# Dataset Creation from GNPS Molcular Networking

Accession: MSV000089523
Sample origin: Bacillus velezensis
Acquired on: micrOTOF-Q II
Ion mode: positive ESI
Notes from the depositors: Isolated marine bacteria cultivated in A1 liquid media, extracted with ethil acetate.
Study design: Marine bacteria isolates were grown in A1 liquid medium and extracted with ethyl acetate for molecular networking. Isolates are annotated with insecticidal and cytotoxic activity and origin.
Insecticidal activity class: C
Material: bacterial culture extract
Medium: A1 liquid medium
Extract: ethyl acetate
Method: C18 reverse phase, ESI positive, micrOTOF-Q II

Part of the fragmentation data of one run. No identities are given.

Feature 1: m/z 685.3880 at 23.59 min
683.3987:2 685.3922:100

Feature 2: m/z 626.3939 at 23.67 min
127.0328:2 287.1486:3 375.2001:3 391.1989:2 553.3016:3 606.4172:7 607.4180:3 623.4498:10 624.4501:5 626.3960:100

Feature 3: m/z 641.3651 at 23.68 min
639.3721:2 641.3653:100

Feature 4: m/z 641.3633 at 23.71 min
639.3732:2 641.3665:100

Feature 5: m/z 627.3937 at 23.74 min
111.0383:2 625.3927:100 627.3980:12

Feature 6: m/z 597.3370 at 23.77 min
595.3435:2 597.3393:100

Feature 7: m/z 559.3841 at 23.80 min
118.0781:12 119.0776:9 121.0632:35 133.0862:39 277.2163:100 278.2198:20 321.2433:24 447.2581:43 448.2643:10 559.3814:29

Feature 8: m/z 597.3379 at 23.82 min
595.3417:1 597.3391:100

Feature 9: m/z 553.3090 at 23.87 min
551.3152:2 553.3141:100

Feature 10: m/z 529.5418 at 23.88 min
118.0763:17 121.0636:46 133.0853:84 147.0796:13 165.0900:29 177.1125:48 277.2178:33 321.2427:17 403.2336:73 515.3592:100

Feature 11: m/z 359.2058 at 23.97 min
94.0844:14 103.0480:6 105.0287:100 121.0675:39 131.0856:18 133.0768:6 147.0858:16 228.2442:6 291.1516:16 340.2702:12

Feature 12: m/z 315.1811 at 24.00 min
94.0713:23 103.0504:76 121.0756:100 123.0709:44 173.9407:20 214.9477:38 284.0853:38 298.3105:4

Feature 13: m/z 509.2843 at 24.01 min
508.8426:1 509.0030:1 509.2867:100

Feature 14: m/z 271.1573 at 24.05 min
91.0488:27 103.0562:100 121.0611:79 183.1089:28

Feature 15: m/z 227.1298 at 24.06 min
91.0575:67 92.0557:21 93.0671:27 96.0450:26 103.0493:51 121.0643:100 122.0543:13

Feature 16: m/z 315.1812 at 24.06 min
91.0541:74 103.0520:100 121.0675:64 122.0655:59 176.0791:85 185.9215:56 261.2968:84 299.0757:61 307.2753:74 313.3594:57

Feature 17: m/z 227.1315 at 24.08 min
91.0520:100 91.9034:10 92.0309:10 93.0603:38 93.1197:6 103.0523:33 105.0321:19 121.0629:63 122.0716:35

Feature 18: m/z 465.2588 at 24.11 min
156.1151:1 240.2877:1 328.0925:1 332.1041:1 368.3466:1 405.2758:1 414.3121:1 441.2064:1 463.2721:2 465.2595:100

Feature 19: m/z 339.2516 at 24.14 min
91.0451:19 102.0416:24 103.0493:100 121.0643:37 255.9821:24 262.2560:20 270.0648:23 280.1496:80 321.2615:19 337.2261:19

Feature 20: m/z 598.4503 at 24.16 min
99.0723:16 317.2020:17 361.2405:16 408.2964:12 458.3440:13 471.3173:22 485.3502:22 581.4317:24 582.4174:24 598.4481:100

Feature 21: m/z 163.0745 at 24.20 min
103.0502:14 105.0610:100 117.0661:18 161.0978:25

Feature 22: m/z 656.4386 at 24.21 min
133.0792:38 265.1694:46 291.2214:75 309.1933:27 317.2531:25 335.2409:30 361.2375:34 365.1401:100 427.3090:35 654.4572:23

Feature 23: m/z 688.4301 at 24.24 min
121.0588:4 131.0760:2 277.2144:6 447.2596:5 559.3853:14 560.3875:6 573.3989:5 653.3738:2 686.4111:2 688.4271:100

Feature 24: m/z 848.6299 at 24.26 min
285.0091:20 299.0674:36 355.0668:81 356.0679:19 359.0258:34 371.1023:100 372.1028:22 373.0931:18 445.1196:72 446.1216:24

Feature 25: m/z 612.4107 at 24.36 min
121.0618:61 133.0901:37 291.2310:100 292.2321:33 308.7484:22 317.2408:38 335.2624:39 397.2427:26 441.2892:26 603.9105:22

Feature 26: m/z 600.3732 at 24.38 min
121.0667:6 277.2117:10 359.2101:38 360.2192:6 453.2241:4 457.2874:4 471.3295:42 472.3324:16 565.3391:5 600.3708:100

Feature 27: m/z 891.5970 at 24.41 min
372.0382:44 398.2664:32 457.2877:82 458.2859:100 459.2922:65 481.1196:31 497.3491:33 565.3093:37 728.8640:37 877.3819:32

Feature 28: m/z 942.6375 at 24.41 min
120.0647:87 130.0311:100 344.1338:87 415.1847:75 510.3618:85 620.1030:77 632.0507:91 735.1022:75 890.4998:77 928.6210:77

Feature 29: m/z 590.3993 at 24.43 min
91.0466:16 121.0632:52 133.0910:18 291.2333:100 292.2338:50 309.1927:17 317.2433:25 335.2591:22 457.2916:34 529.3350:18

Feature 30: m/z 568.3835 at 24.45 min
107.0531:23 133.0842:35 135.0871:21 291.2280:100 292.2282:30 309.1949:23 335.2621:51 379.2766:19 534.3418:27 565.2825:19

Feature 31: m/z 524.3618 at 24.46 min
91.0495:39 105.0653:45 119.0825:30 121.0589:52 291.2346:100 292.2286:45 309.1918:35 415.2507:38 481.3127:37 522.3128:33

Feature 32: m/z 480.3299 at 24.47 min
118.0713:43 121.0883:48 165.0806:52 257.1877:61 291.2238:100 344.9518:54 435.2365:52 456.1239:49 463.3736:49 478.3054:59

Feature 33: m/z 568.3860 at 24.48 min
106.0689:25 121.0631:49 133.0838:46 270.0295:32 291.2306:100 292.2322:23 317.2444:24 335.2592:24 353.2253:24 414.3030:30

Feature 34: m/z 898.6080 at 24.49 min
163.1085:100 327.8895:64 437.3251:70 505.1380:67 524.2872:69 559.2562:77 563.1838:70 722.4969:64 817.4971:67 884.5871:80

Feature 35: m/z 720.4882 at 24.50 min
270.0255:6 513.3041:6 577.5139:5 579.3541:5 686.3685:5 703.4633:32 704.4600:14 705.4991:5 718.4487:12 720.4840:100

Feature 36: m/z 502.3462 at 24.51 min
91.0500:66 99.0422:48 121.0611:73 133.0824:97 271.1539:100 273.2197:48 277.2093:60 291.2357:61 359.1956:51 500.3855:47

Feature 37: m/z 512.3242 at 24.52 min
121.0643:23 271.1581:100 272.1517:14 277.2251:23 383.1634:24 383.2778:18 384.2792:17 477.2765:39 478.2987:16 512.3187:26

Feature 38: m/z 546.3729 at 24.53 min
93.0668:32 121.0609:100 133.0882:31 291.2316:85 327.2048:28 335.2466:39 359.2199:20 403.2280:24 527.3715:21 529.3290:23

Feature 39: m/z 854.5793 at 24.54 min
290.2679:37 373.1197:41 397.2383:34 431.2273:46 453.2937:40 559.2725:37 739.6462:36 838.5322:35 839.5303:43 854.5813:100

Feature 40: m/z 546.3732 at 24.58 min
103.0558:14 107.0814:16 121.0634:40 133.0809:31 273.2160:16 291.2311:100 292.2295:19 309.1956:18 335.2534:20 527.3518:25

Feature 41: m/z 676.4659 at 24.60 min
121.0621:8 133.0843:5 366.2654:6 535.2969:6 659.4282:41 660.4395:23 661.4434:10 662.4416:5 674.4136:8 676.4592:100

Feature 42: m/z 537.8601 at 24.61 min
103.0575:31 105.0649:100 121.0636:37 125.0537:33 291.2377:64 307.2569:56 315.1843:50 419.2403:75 521.1777:31 536.2004:35

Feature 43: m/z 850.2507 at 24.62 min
355.0737:74 356.0739:64 357.0628:44 359.0307:44 371.0981:100 372.1005:94 373.0941:42 430.0836:31 445.1225:48 446.1169:43

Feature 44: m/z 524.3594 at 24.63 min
103.0519:16 121.0654:57 133.0824:19 283.1772:18 291.2303:100 292.2216:22 309.1828:19 317.2529:16 335.2555:24 398.2457:20

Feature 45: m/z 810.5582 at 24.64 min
133.0874:12 291.2319:16 309.1902:6 317.1111:6 353.2242:9 793.5298:23 794.5333:26 795.5331:10 797.5486:10 810.5516:100

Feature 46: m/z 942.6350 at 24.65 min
85.0978:60 124.0367:63 291.2292:100 526.2536:63 619.6071:60 675.2504:64 687.2585:67 920.7220:78 927.5835:70 928.6208:64

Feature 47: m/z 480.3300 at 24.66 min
107.0582:25 121.0664:71 133.0908:34 165.0926:36 291.2322:100 299.2318:27 335.2672:27 341.3023:33 343.1347:80 385.2057:23

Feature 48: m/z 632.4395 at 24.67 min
289.2134:10 315.2238:10 395.2778:11 491.2843:22 557.3807:30 558.3760:9 615.4081:77 616.4149:26 617.4231:10 632.4352:100

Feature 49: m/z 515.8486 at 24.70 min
99.0923:55 105.0760:84 121.0644:85 133.0868:63 270.0298:51 291.2276:100 360.1982:58 373.3245:59 456.2937:65 501.2957:53

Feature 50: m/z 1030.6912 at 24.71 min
117.0856:2 133.0822:5 273.2104:1 290.3182:1 291.2346:9 292.2317:4 335.2659:2 343.1293:2 1013.6440:1 1030.6859:100

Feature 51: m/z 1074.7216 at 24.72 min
133.0807:21 255.1308:7 291.2376:12 343.1308:43 345.1481:12 449.3643:10 675.1924:8 777.4803:17 778.4481:13 1074.7098:100

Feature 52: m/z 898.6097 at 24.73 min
122.0664:45 133.0784:53 292.2339:48 359.1021:52 386.1599:54 558.2169:43 603.3065:56 785.9562:46 882.5750:100 884.8252:44

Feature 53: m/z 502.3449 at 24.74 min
91.0508:22 103.0505:22 105.0687:22 121.0630:39 133.0843:40 273.2143:15 291.2299:100 292.2338:19 309.1886:15 335.2557:16

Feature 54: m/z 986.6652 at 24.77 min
133.0835:16 273.2110:3 291.2315:9 292.2351:4 343.1245:5 790.8630:3 969.6221:4 970.6508:13 971.6245:4 986.6591:100

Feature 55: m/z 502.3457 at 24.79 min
91.0517:20 93.0639:13 103.0507:23 121.0642:69 133.0845:66 273.2277:16 291.2315:100 292.2389:27 309.1871:11 353.2176:20

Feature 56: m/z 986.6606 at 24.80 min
117.0833:3 119.0473:3 121.0614:3 133.0870:7 291.2344:17 292.2343:10 969.6341:10 970.6436:9 971.6414:5 986.6614:100

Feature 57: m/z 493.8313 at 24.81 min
91.0535:7 105.0657:22 118.0802:6 119.0835:7 121.0707:8 130.0393:57 273.2197:6 291.2261:11 415.3183:100 416.3201:19

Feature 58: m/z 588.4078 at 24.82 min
105.0698:14 289.2199:23 315.1759:17 335.2478:13 343.1368:13 447.2481:41 448.2560:15 571.3859:100 572.3817:47 573.3894:19

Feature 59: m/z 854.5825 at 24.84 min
133.0825:12 291.2262:17 292.2328:11 335.2574:6 353.2069:7 837.5557:11 838.5547:62 839.5520:20 840.5437:13 854.5856:100

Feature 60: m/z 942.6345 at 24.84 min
103.0440:27 133.0881:33 147.0822:25 280.1365:21 291.2288:100 292.2376:33 293.2367:40 926.6126:61 927.6129:36 928.6310:38

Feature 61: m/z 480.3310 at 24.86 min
91.0505:20 103.0516:23 105.0663:16 119.0811:15 121.0635:67 133.0851:57 291.2309:100 292.2379:16 411.3250:29 429.3308:18

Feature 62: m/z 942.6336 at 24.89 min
133.0796:42 291.2407:100 292.2279:49 343.1277:20 851.7459:13 926.6000:51 927.6010:40 927.7895:21 928.5933:29 942.6442:56

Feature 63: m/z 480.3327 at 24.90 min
91.0509:15 103.0523:27 107.0694:12 119.0815:13 121.0645:63 133.0849:55 291.2295:100 292.2325:22 335.2510:13 411.3194:12

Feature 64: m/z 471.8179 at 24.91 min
91.0534:99 93.0654:63 105.0728:76 107.0709:58 291.2356:100 309.1837:63 335.2527:55 429.2827:49 455.3300:45 470.2719:47

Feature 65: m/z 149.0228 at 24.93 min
60.9211:26 93.0214:20 121.0331:100 122.0274:27

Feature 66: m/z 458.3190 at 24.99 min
91.0507:33 103.0500:27 105.0695:29 107.0740:20 121.0638:95 133.0864:62 291.2318:100 292.2315:37 315.1833:48 335.2530:24

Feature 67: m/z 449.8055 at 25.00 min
91.0486:77 119.0894:85 121.0676:91 133.0903:95 291.2373:100 292.2459:58 339.2618:49 415.3141:48 434.2534:61 448.2320:100

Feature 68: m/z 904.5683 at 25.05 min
383.1526:24 504.2274:20 571.2905:18 585.3793:19 664.3423:18 673.3394:17 771.4921:100 771.6951:22 819.5847:19 904.5591:26

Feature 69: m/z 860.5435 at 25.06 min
119.0497:17 292.0557:18 353.1445:19 384.1524:24 418.0737:18 462.1429:17 471.2583:23 492.2628:26 727.4410:27 860.5377:100

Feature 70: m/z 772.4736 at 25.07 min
130.1564:66 304.0528:69 316.2445:81 317.1909:80 331.1687:66 343.1382:61 437.3220:82 591.5277:65 739.4593:100 767.5300:65

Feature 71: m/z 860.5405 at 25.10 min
343.1262:24 422.1477:12 423.2060:12 449.3181:11 504.1024:10 700.0423:10 716.2205:12 727.4642:19 846.6023:11 860.5481:100

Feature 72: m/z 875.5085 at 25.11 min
108.0870:88 127.0453:75 272.0352:61 324.1887:68 541.3262:62 543.2582:71 571.2175:100 715.0698:77 762.1672:62 859.4996:71

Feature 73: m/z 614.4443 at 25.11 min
133.0735:12 227.2063:13 343.1375:12 359.2873:25 365.0996:12 596.3329:13 597.4167:78 598.4294:32 611.3735:15 614.4356:100

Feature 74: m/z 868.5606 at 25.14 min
120.0765:100 144.0671:66 149.0878:82 233.1956:82 343.1344:80 345.1097:71 448.2559:66 477.0752:62 553.9223:79 556.2926:69

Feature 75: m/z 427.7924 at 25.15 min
91.0521:78 105.0826:44 107.0783:44 112.0511:54 145.0904:48 283.1292:48 324.3348:100 343.1271:95 369.3178:51 425.2365:66

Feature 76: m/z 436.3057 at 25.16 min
91.0499:50 93.0680:39 105.0746:30 121.0660:100 133.0848:44 291.2283:89 292.2341:35 301.1468:25 309.1957:19 353.2052:20

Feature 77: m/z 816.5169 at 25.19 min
105.0263:1 287.1411:2 331.1816:2 343.1310:3 392.2046:2 420.9798:2 431.9943:1 730.4028:4 731.4194:3 816.5172:100

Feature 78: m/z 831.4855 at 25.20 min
133.0916:3 333.1368:2 340.1794:2 351.1350:3 422.8394:3 449.2825:3 535.3313:7 631.3356:2 745.3554:3 831.4895:100

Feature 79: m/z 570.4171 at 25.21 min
227.1922:22 270.0313:25 279.1689:21 301.1330:54 315.1633:20 343.1204:31 371.2342:22 435.2101:20 553.3927:100 568.3135:20

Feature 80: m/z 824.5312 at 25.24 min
121.0654:12 277.2165:7 324.1707:5 343.1648:5 351.1255:5 544.3682:5 744.4872:5 808.5342:6 809.5355:5 824.5308:100

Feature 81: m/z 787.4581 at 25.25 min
274.2534:1 292.0536:1 352.0905:1 617.5165:2 618.3640:1 701.3044:1 702.3129:1 755.4778:1 785.7263:2 787.4589:100

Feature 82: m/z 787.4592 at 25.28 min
292.0746:1 343.1288:2 425.1944:1 498.3356:1 507.8460:1 522.3954:1 617.5359:1 690.6901:1 766.8222:1 787.4568:100

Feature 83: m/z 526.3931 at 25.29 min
95.0807:55 130.0391:69 133.0909:51 283.1749:47 291.2242:77 371.2302:35 441.3040:36 509.3618:100 510.3617:58 524.3319:35

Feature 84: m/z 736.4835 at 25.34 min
103.0364:17 291.2301:4 335.2637:4 440.1259:2 549.4824:2 593.3024:3 719.4518:12 720.4725:6 734.5126:4 736.4829:100

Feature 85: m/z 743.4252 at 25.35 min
101.0541:1 273.1149:1 429.2878:1 445.2686:2 446.2882:1 656.3435:1 683.4468:1 684.4304:1 741.4415:12 743.4315:100

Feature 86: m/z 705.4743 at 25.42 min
121.0615:10 291.2294:48 292.2311:19 335.2543:33 336.2601:11 371.2902:10 579.3306:26 580.3527:13 661.4526:10 705.4747:100

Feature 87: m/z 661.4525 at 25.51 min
133.0856:20 291.2330:100 292.2323:16 317.2479:18 335.2550:40 336.2567:14 379.2756:13 535.3210:12 617.4172:15 661.4482:90

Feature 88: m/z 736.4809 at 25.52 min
103.0331:1 121.0633:1 277.2205:3 321.2422:1 353.2208:1 423.3063:1 691.4624:1 719.4641:3 734.4980:2 736.4824:100

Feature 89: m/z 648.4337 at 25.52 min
103.0365:36 121.0616:4 130.0381:5 291.2287:13 335.2531:9 505.2634:15 631.4005:36 632.4153:12 646.4502:8 648.4297:100

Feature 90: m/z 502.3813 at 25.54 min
121.0632:10 133.0858:8 271.1533:9 277.2122:7 291.2306:37 315.1789:9 359.2048:100 360.2068:18 485.3471:59 486.3485:17

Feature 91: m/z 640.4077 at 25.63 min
111.0413:3 287.1442:3 391.1944:3 553.2969:16 554.2961:5 620.4319:9 621.4315:3 637.4557:9 638.4637:6 640.4091:100

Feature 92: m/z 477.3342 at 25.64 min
105.0651:61 106.0714:13 313.2112:13 319.2527:12 338.2597:13 343.1227:15 423.3064:17 426.3329:16 443.3342:17 459.3269:100

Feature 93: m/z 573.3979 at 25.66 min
91.0520:24 103.0486:13 133.0847:46 277.2078:18 291.2326:100 335.2584:51 447.2501:32 479.3899:13 559.3920:25 571.3491:14

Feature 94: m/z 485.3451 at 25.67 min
121.0607:31 281.1363:29 291.2411:100 329.1250:32 359.1990:48 360.2092:27 361.2478:29 401.1187:33 401.2170:29 483.5129:42

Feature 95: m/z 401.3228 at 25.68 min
95.0784:18 105.0664:16 107.0887:9 121.1047:9 161.1739:10 277.2128:100 278.2158:29 295.2229:87 296.2281:19 365.3220:17

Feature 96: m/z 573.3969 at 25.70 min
91.0497:15 121.0609:18 133.0842:15 291.2295:100 292.2371:15 335.2621:13 359.1985:16 447.2536:42 571.3406:17 573.3920:19

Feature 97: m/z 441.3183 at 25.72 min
110.0606:45 117.0673:37 280.1743:49 291.2321:100 292.9101:50 311.2178:39 315.1753:60 324.0711:40 423.3811:77 439.3517:67

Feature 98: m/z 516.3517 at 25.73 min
103.0378:87 121.0635:30 288.0875:23 291.2268:43 292.2379:36 309.1723:19 315.1724:12 373.1875:100 374.2037:22 499.3181:21

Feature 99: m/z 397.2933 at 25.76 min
95.0881:41 98.0855:46 105.0593:44 121.0831:88 271.1530:86 272.1514:100 282.1062:40 313.2129:41 314.0122:44 326.2719:43

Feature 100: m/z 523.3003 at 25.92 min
104.1027:2 299.2878:1 327.2060:1 521.3045:3 523.3008:100

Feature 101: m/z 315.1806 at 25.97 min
105.0661:100 115.8811:15 121.0677:73 260.1194:42 261.2138:68 284.0785:56 284.1655:34 297.2042:46 299.8920:15 315.1821:15

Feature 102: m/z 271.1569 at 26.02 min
91.0509:100 103.0495:39 105.0714:33 119.0600:38 224.0141:14

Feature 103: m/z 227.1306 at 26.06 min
91.0462:30 95.0384:34 107.0417:41 119.0446:23 121.0572:100 122.0634:49 220.1135:15

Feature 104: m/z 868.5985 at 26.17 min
117.0874:58 121.0643:63 145.0611:47 262.2252:69 306.2549:100 375.2677:63 545.3889:95 852.5793:69 853.5668:72 868.5994:56

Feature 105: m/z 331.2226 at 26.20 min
121.0881:1 132.0893:2 134.0913:2 147.1204:2 152.1356:1 271.9613:2 272.1668:1 277.1369:2 312.2778:2 331.2245:100

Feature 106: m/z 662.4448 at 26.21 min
94.0609:4 105.0670:5 108.0794:3 142.0816:4 331.2193:6 464.3764:5 482.3799:43 483.3917:17 484.3751:5 662.4522:100

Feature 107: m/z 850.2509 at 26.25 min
285.0103:41 299.0623:50 355.0691:91 356.0715:55 371.1027:100 372.1037:94 373.0956:59 445.1148:72 446.1275:55 447.1162:43

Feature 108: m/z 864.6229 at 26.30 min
121.0623:54 261.2460:22 270.0276:45 516.3544:22 711.4951:21 769.1660:23 770.1382:26 804.7122:23 848.6037:69 851.5878:100

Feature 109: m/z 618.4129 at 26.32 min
105.0690:6 121.0626:3 277.2140:3 321.1521:2 321.2448:2 489.2630:3 523.4181:2 601.3890:3 603.3973:3 618.4202:100

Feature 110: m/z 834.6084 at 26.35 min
121.0617:14 135.1137:16 142.0334:17 289.2202:14 343.1284:21 375.2491:16 531.3090:14 592.2198:14 817.5849:15 834.6136:100

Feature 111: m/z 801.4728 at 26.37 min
96.0873:20 113.0554:17 268.1503:24 307.2668:37 344.1360:20 363.7856:19 484.3131:18 506.1607:25 755.4648:17 801.4817:100

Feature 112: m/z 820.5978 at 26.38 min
261.2291:13 305.2440:14 309.1953:9 343.1206:8 349.2663:13 423.3004:13 803.5640:20 804.5856:25 807.5411:70 820.5927:100

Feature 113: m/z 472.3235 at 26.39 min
91.0485:3 121.0634:8 277.2138:12 315.1807:100 316.1810:23 321.2462:4 343.1628:3 427.2994:20 428.3041:6 472.3213:27

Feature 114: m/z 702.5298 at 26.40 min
130.0469:6 309.1790:5 335.2547:5 343.1153:7 685.4993:35 686.5101:16 689.4247:7 699.4026:12 700.4315:11 702.5361:100

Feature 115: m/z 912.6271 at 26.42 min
109.0971:85 343.1420:100 378.7908:68 595.1821:91 599.3839:72 600.2354:81 618.3315:62 681.4935:70 721.4993:64 867.3459:75

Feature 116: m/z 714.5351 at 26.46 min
270.0260:42 343.1155:39 349.2524:42 375.2487:62 523.4631:53 524.4808:40 589.4129:39 697.5035:100 711.4932:38 712.4258:36

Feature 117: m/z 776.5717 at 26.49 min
121.0632:5 133.0858:4 301.2753:4 353.2079:4 375.2518:8 759.5385:26 760.5351:8 761.5315:7 763.5189:26 776.5698:100

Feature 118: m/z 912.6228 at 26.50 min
397.3435:75 423.2869:87 458.2001:78 486.2592:75 492.3766:100 588.8222:88 595.3936:82 787.5355:77 898.5640:87 899.5367:75
